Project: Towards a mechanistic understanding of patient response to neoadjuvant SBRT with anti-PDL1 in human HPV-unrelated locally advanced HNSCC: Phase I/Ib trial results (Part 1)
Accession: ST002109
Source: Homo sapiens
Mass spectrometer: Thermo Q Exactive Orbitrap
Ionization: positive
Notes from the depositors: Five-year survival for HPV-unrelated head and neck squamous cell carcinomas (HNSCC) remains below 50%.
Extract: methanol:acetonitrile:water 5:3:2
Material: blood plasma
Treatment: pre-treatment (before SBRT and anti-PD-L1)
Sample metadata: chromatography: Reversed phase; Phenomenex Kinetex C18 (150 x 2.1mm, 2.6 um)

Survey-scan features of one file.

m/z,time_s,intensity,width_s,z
608.868,36,1.8e5,1,-
193.035,36,1.7e5,2,-
715.828,36,1.6e5,1,-
336.015,36,1.5e5,1,-
329.009,36,1.5e5,1,-
542.927,36,1.5e5,2,-
516.998,36,1.4e5,1,-
343.025,36,1.3e5,1,-
502.086,36,1.0e5,4,-
317.114,36,1.0e5,2,-
338.965,36,7.4e4,1,-
181.083,36,7.0e4,2,-
880.817,37,2.8e5,1,-
896.792,37,2.7e5,2,1
914.811,37,2.7e5,1,-
668.868,37,2.3e5,1,-
736.855,37,2.1e5,1,-
658.836,37,2.0e5,1,-
216.015,37,1.8e5,2,-
956.792,37,1.7e5,1,-
207.050,37,1.6e5,2,-
753.332,37,1.6e5,1,2
804.841,37,1.5e5,1,-
711.351,37,1.3e5,1,-
872.831,37,1.1e5,1,-
381.023,37,1.1e5,2,-
727.325,37,8.8e4,1,-
396.871,37,3.0e5,2,-
818.772,37,2.9e5,2,-
614.810,37,2.8e5,2,-
750.784,37,2.6e5,2,-
682.797,37,2.5e5,2,-
546.822,37,2.4e5,2,-
600.834,37,2.4e5,1,-
768.804,37,2.3e5,1,-
886.759,37,2.0e5,2,-
192.910,37,1.9e5,2,-
668.822,37,1.7e5,1,-
245.048,37,1.5e5,2,-
328.884,37,1.5e5,2,-
964.778,37,1.5e5,2,-
406.952,37,1.4e5,2,-
263.056,37,9.5e4,2,-
84.912,37,2.9e5,2,-
165.988,37,2.9e5,2,-
105.043,37,2.8e5,4,-
271.952,37,2.7e5,1,-
776.793,37,2.1e5,2,-
844.779,37,1.9e5,2,-
405.968,37,1.9e5,1,-
301.962,37,1.7e5,1,-
79.990,37,1.6e5,2,-
912.767,37,1.5e5,1,-
82.027,37,1.4e5,4,-
320.034,37,1.1e5,5,-
189.134,37,1.1e5,2,-
195.099,37,1.0e5,3,-
284.910,38,2.6e5,1,-
237.973,38,2.5e5,2,-
275.001,38,1.6e5,1,-
202.006,38,1.3e5,1,-
306.976,38,1.1e5,2,-
148.935,38,2.8e5,1,-
281.993,38,2.6e5,1,-
287.014,38,2.2e5,1,-
192.998,38,1.7e5,2,-
223.040,38,1.3e5,1,-
342.016,38,7.1e4,2,-
229.980,38,2.5e5,1,-
196.865,38,2.5e5,2,-
151.039,38,2.4e5,1,-
207.998,38,2.3e5,2,-
157.061,38,2.3e5,2,-
320.967,38,2.3e5,2,-
284.995,38,1.3e5,2,-
214.058,38,1.0e5,2,-
367.121,39,2.6e5,2,-
276.119,39,2.0e5,3,-
100.029,39,1.0e5,2,-
201.030,39,2.1e5,2,-
87.056,39,1.1e5,3,-
196.097,39,2.6e5,1,-
200.128,39,2.5e5,1,-
113.035,39,2.4e5,2,-
263.013,39,2.4e5,5,-
219.097,39,2.4e5,4,-
370.052,39,1.9e5,2,-
202.119,39,1.8e5,1,-
210.062,39,1.6e5,2,-
231.098,39,1.6e5,2,-
80.050,39,1.5e5,3,-
219.047,39,1.5e5,3,-
112.040,39,1.4e5,3,-
171.063,39,1.3e5,2,-
214.051,39,1.2e5,2,-
194.100,39,1.2e5,2,-
112.076,39,1.1e5,67,-
111.044,39,1.1e5,68,-
174.014,40,2.9e5,2,-
210.050,40,2.7e5,2,-
209.092,40,2.7e5,2,-
412.196,40,2.3e5,2,-
199.046,40,1.8e5,2,-
246.091,40,1.8e5,2,-
459.197,40,1.7e5,1,-
172.097,40,1.2e5,2,-
232.044,40,1.2e5,2,-
142.086,40,1.2e5,9,-
188.035,40,1.2e5,2,-
193.983,40,8.2e4,2,-
97.534,40,2.4e5,1,-
227.079,40,2.2e5,2,-
114.055,40,2.1e5,27,-
162.058,40,2.0e5,2,-
115.039,40,2.0e5,69,-
255.038,40,1.9e5,3,-
154.990,40,1.9e5,2,-
182.985,40,1.8e5,2,-
154.084,40,1.8e5,3,-
149.060,40,1.8e5,2,-
373.097,40,1.6e5,70,-
111.537,40,1.5e5,2,-
178.134,40,1.4e5,2,-
275.110,40,1.4e5,2,-
100.113,40,1.3e5,2,-
157.084,40,1.3e5,2,-
277.019,40,1.3e5,2,-
234.024,40,1.3e5,1,-
312.264,40,1.1e5,2,-
180.102,40,1.1e5,2,-
108.045,40,1.0e5,67,-
185.128,40,1.0e5,3,-
332.095,40,9.5e4,2,-
89.060,40,9.0e4,68,-
158.081,40,8.9e4,66,-
332.958,40,2.8e5,1,-
156.027,40,2.7e5,3,-
96.045,40,2.4e5,3,-
198.097,40,2.3e5,3,-
140.903,40,2.1e5,3,-
110.020,40,2.0e5,3,-
260.106,40,1.9e5,1,-
129.055,40,1.9e5,22,-
134.039,40,1.8e5,1,-
84.056,40,1.7e5,69,-
158.003,40,1.6e5,3,-
199.991,40,1.6e5,5,-
158.012,40,1.6e5,2,-
224.886,40,1.5e5,1,-
111.021,40,1.5e5,1,-
190.979,40,1.5e5,1,-
271.090,40,1.5e5,2,-
163.060,40,1.4e5,9,-
360.150,40,1.4e5,2,-
279.056,40,1.4e5,2,-
238.862,40,1.3e5,1,-
142.026,40,1.3e5,3,-
258.865,40,1.2e5,1,-
310.999,40,1.2e5,1,-
199.069,40,1.1e5,2,-
154.050,40,1.0e5,3,-
337.074,40,9.8e4,1,-
583.207,40,8.0e4,2,-
128.018,40,7.9e4,2,-
284.889,41,2.4e5,1,-
359.022,41,1.9e5,1,-
90.092,41,1.7e5,68,-
162.076,41,1.7e5,6,-
325.027,41,1.7e5,2,-
320.865,41,1.5e5,1,-
200.907,41,1.5e5,2,-
196.878,41,1.3e5,2,-
381.004,41,1.1e5,1,-
326.950,41,1.1e5,2,-
300.863,41,9.7e4,1,-
310.113,41,7.1e4,3,-
398.840,41,1.7e5,1,-
174.896,41,1.1e5,2,-
283.019,41,1.0e5,2,-
203.007,41,6.9e4,2,-
130.123,41,4.9e4,13,-
360.883,41,2.3e5,2,-
205.082,41,2.2e5,5,-
256.899,41,1.6e5,2,-
212.043,41,1.3e5,3,-
582.207,41,1.3e5,5,-
244.896,41,1.2e5,1,-
177.958,41,1.1e5,2,-
243.027,41,6.7e4,3,-
158.154,41,6.1e4,21,-
274.092,41,5.6e4,2,-
201.087,41,3.9e4,3,-
338.902,42,2.3e5,2,-
205.118,42,2.2e5,7,-
75.064,42,1.9e5,6,-
181.071,42,1.6e5,9,-
261.037,42,1.4e5,3,-
267.012,42,1.3e5,3,-
84.058,42,1.3e5,7,-
81.018,42,1.1e5,9,-
508.188,42,1.1e5,5,1
156.984,42,1.0e5,10,-
275.934,42,9.2e4,3,-
458.860,42,7.0e4,1,-
198.010,42,4.8e4,2,-
174.112,42,4.6e4,7,-
116.995,42,1.6e5,4,-
218.943,42,1.4e5,3,-
443.166,42,1.2e5,3,-
436.879,42,5.2e4,2,-
185.056,42,5.1e4,2,-
520.139,42,4.2e4,43,-
407.962,42,3.1e4,2,-
89.072,43,4.1e4,27,-
196.961,43,1.4e5,4,-
77.043,43,2.8e4,5,-
201.984,43,2.7e5,4,-
372.101,43,2.5e5,80,-
116.011,43,1.7e5,5,-
263.123,43,1.3e5,4,-
187.071,43,1.1e5,7,-
519.139,43,9.4e4,34,-
593.157,43,9.3e4,10,-
160.060,43,8.9e4,5,-
385.980,43,8.3e4,4,-
80.974,43,6.6e4,3,-
127.075,43,6.1e4,3,-
317.056,43,4.9e4,3,-
139.087,43,4.7e4,48,-
147.030,43,4.3e4,4,-
158.981,43,4.0e4,7,-
97.065,43,4.0e4,15,-
325.977,43,3.7e4,4,-
595.134,43,3.7e4,7,-
286.103,43,3.7e4,5,-
288.004,43,3.5e4,4,-
171.005,43,3.4e4,3,-
185.081,43,3.0e4,5,-
181.053,43,2.7e4,2,-
323.980,44,1.3e5,5,-
120.012,44,4.5e4,4,-
144.982,44,4.1e4,5,-
168.102,44,3.2e4,11,-
611.166,44,3.2e4,3,-
112.067,44,3.1e4,2,-
134.060,44,2.3e4,3,-
80.025,44,5.3e4,8,-
247.092,44,3.2e4,5,-
127.058,44,3.0e4,8,-
241.179,44,2.9e4,5,-
521.136,44,2.5e4,4,-
211.133,44,2.4e4,4,-
144.138,44,5.1e4,16,-
359.957,44,3.7e4,6,-
112.062,44,3.6e4,24,-
163.112,44,2.6e4,5,-
429.088,45,2.9e4,3,-
292.113,46,1.5e5,3,-
128.062,46,4.4e4,61,-
227.164,46,2.8e4,7,-
539.146,46,2.8e4,6,-
129.102,46,2.5e4,2,-
117.103,46,9.5e4,5,-
314.095,46,7.7e4,2,-
159.102,46,2.6e4,21,-
237.221,46,2.4e4,6,-
283.263,46,1.1e5,68,-
215.066,46,7.9e4,4,-
224.067,46,6.0e4,49,-
142.123,46,4.6e4,9,-
301.141,46,4.4e4,5,-
594.158,46,4.2e4,8,-
138.066,46,3.9e4,50,-
203.081,46,3.9e4,5,-
193.122,46,3.5e4,6,-
135.117,46,3.2e4,26,-
119.086,46,2.4e4,4,-
190.107,46,2.2e4,3,-
192.032,48,1.8e5,5,-
129.046,48,8.1e4,66,-
99.092,48,2.7e4,6,-
109.029,48,2.4e4,5,-
95.050,48,2.3e4,3,-
149.027,48,4.2e4,4,-
340.047,48,3.4e4,2,-
221.059,48,3.2e4,2,-
145.041,48,2.3e4,4,-
713.066,49,3.6e4,4,-
115.958,49,3.2e4,8,-
169.097,49,1.1e5,3,-
133.968,49,4.7e4,5,-
338.050,49,4.3e4,4,-
168.961,49,4.2e4,8,-
201.148,49,2.5e4,6,-
130.159,49,2.4e4,3,-
99.045,49,1.7e5,68,-
185.092,49,3.6e4,19,-
204.063,49,3.6e4,5,-
112.896,49,3.1e4,4,-
349.054,50,1.4e5,7,-
109.102,50,1.1e5,67,-
147.056,50,1.1e5,68,-
119.049,50,6.5e4,7,-
202.029,50,6.3e4,7,-
95.086,50,6.2e4,65,-
147.044,50,6.1e4,7,-
173.117,50,5.4e4,60,-
152.032,50,4.9e4,5,-
189.959,50,4.7e4,4,-
183.138,50,4.6e4,60,-
137.079,50,4.4e4,8,-
281.922,50,4.2e4,3,-
107.071,50,3.6e4,59,-
176.055,50,3.5e4,5,-
167.081,50,3.4e4,19,-
220.954,50,3.3e4,2,-
180.087,50,3.1e4,11,-
181.053,50,3.0e4,5,-
205.029,50,9.4e4,3,-
174.034,50,7.1e4,7,-
230.983,50,3.8e4,7,-
180.950,50,3.7e4,8,-
182.947,50,3.1e4,5,-
139.003,51,1.0e5,4,-
317.056,51,2.8e4,4,-
120.981,51,2.8e4,4,-
111.008,51,6.2e4,4,-
129.018,51,2.8e5,4,-
147.029,51,2.6e5,4,-
75.056,51,2.0e5,63,-
175.024,51,1.9e5,4,-
236.998,51,1.7e5,4,-
230.990,51,8.7e4,3,-
443.986,51,7.3e4,13,-
157.013,51,6.4e4,3,-
166.058,51,4.6e4,6,-
126.066,51,4.0e4,30,-
335.977,51,3.9e4,2,-
198.992,51,3.8e4,58,-
174.953,51,3.8e4,7,-
128.082,51,3.3e4,23,-
331.284,51,3.0e4,5,-
225.185,51,3.0e4,21,-
212.092,51,3.0e4,3,-
242.982,52,1.4e5,5,-
87.045,52,1.0e5,65,-
117.055,52,1.0e5,63,-
140.071,52,8.5e4,51,-
162.058,52,7.5e4,13,-
135.080,52,7.4e4,65,-
214.003,52,6.7e4,16,-
167.963,52,5.7e4,16,-
459.197,52,5.6e4,5,-
194.975,52,5.5e4,16,-
176.030,52,5.5e4,7,-
132.987,52,4.7e4,3,-
272.007,52,4.1e4,3,-
241.154,52,3.9e4,10,-
141.055,52,3.9e4,61,-
168.013,52,3.4e4,8,-
211.169,52,3.4e4,24,-
82.066,52,3.4e4,11,-
101.035,52,3.3e4,51,-
174.076,52,3.3e4,7,-
69.071,52,3.2e4,14,-
288.004,52,3.2e4,8,-
539.146,52,2.8e4,9,-
121.065,52,2.8e4,11,-
291.951,52,2.8e4,2,-
357.066,53,3.1e4,13,-
149.953,53,7.6e4,16,-
199.169,53,5.2e4,62,-
134.106,53,3.2e4,10,-
166.050,53,3.0e4,10,-
129.074,53,3.0e4,3,-
142.123,53,2.9e4,32,-
172.977,53,2.1e5,19,-
190.979,53,1.3e5,16,-
199.046,53,6.2e4,10,-
151.950,53,4.5e4,16,-
169.960,53,3.1e4,11,-
594.158,53,2.7e4,7,-
192.976,54,6.8e4,17,-
116.002,54,3.1e4,9,-
153.948,55,3.4e4,11,-
182.092,55,2.5e4,6,-
130.159,55,2.3e4,4,-
113.108,56,2.5e4,8,-
168.055,56,2.1e4,3,-
262.038,58,9.8e4,5,-
121.040,58,2.9e4,6,-
82.066,58,2.9e4,14,-
174.128,58,2.3e4,4,-
109.065,58,2.5e4,5,-
83.038,58,2.5e4,3,-
107.086,58,2.4e4,5,-
179.107,58,2.3e4,3,-
447.106,59,4.8e4,4,-
139.988,60,7.1e4,40,-
173.030,60,6.2e4,45,-
